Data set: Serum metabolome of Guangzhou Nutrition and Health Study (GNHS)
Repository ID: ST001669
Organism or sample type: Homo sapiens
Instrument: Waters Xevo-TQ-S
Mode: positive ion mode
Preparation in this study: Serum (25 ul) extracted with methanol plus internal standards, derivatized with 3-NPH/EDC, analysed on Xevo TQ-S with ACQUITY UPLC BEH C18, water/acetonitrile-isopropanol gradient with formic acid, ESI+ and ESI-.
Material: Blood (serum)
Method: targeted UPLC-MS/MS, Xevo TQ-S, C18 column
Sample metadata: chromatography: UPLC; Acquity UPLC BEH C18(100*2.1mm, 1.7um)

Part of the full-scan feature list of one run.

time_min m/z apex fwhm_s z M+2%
5.11 546.200 2.4e5 2 - -
5.17 315.100 2.2e3 2 - -
5.19 381.200 9.9e5 3 - -
5.21 131.900 7.1e3 3 - -
5.26 560.200 3.2e4 3 - -
5.29 384.200 1.1e7 3 - -
5.30 381.200 8.3e4 3 - -
5.31 131.900 1.0e4 4 - -
5.33 287.800 1.8e4 2 - -
5.36 446.200 6.0e3 2 - -
5.48 131.900 7.1e3 2 - -
5.51 560.200 3.1e4 2 - -
5.54 287.800 2.2e3 1 - -
5.56 384.200 1.5e5 3 - -
5.60 446.200 6.8e4 3 - -
5.60 131.900 6.3e3 1 - -
5.64 131.900 5.0e3 1 - -
5.65 315.100 1.6e6 3 - -
5.66 131.900 4.7e3 1 - -
5.67 381.200 1.2e4 2 - -
5.68 405.100 7.0e5 3 - -
5.72 384.200 5.3e4 4 - -
5.74 131.900 7.7e3 2 - -
5.78 287.800 2.0e4 3 - -
5.83 315.100 4.1e3 2 - -
5.84 546.200 3.2e3 2 - -
5.93 384.200 7.6e3 2 - -
5.94 131.900 5.0e3 3 - -
